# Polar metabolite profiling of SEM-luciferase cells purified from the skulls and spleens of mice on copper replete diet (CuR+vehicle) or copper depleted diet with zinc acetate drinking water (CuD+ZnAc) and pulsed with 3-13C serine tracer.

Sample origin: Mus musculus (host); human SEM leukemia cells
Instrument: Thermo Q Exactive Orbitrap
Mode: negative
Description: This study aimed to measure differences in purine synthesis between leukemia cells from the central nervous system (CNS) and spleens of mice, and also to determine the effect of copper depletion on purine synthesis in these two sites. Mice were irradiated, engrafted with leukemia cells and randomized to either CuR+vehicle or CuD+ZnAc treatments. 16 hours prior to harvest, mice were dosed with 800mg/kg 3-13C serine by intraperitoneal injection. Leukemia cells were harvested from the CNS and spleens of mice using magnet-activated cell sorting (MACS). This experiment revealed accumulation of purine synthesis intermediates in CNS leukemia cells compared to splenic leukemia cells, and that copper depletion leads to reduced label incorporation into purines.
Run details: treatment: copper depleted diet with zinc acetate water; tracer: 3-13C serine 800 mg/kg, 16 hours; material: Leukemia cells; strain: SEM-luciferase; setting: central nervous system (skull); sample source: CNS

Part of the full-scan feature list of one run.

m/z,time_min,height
273.006,4.75,1.6e6
147.020,4.75,1.3e6
108.975,4.75,9.8e5
156.996,4.75,9.5e5
618.957,4.76,1.4e6
293.177,4.76,1.1e6
170.010,4.76,7.6e5
822.914,4.78,2.2e6
735.176,4.78,1.6e6
196.041,4.78,1.1e6
202.014,4.78,8.3e5
138.992,4.80,1.9e6
147.015,4.80,9.7e5
83.025,4.80,9.2e5
258.091,4.82,2.5e6
395.174,4.82,1.8e6
396.997,4.82,1.2e6
257.952,4.82,1.1e6
174.015,4.82,1.1e6
205.982,4.84,8.4e5
95.014,4.84,8.1e5
214.010,4.84,6.9e5
395.001,4.86,3.4e6
338.958,4.86,2.6e6
372.958,4.86,1.7e6
234.034,4.86,1.0e6
135.945,4.86,8.3e5
87.009,4.86,7.9e5
91.717,4.88,9.5e5
294.994,4.88,9.4e5
233.987,4.90,7.8e5
286.919,4.90,6.2e5
212.076,4.92,1.1e6
144.030,4.92,8.2e5
721.160,4.96,2.1e6
99.009,4.96,1.6e6
312.173,4.96,1.4e6
168.046,4.96,1.2e6
139.981,4.96,1.1e6
220.974,4.96,9.1e5
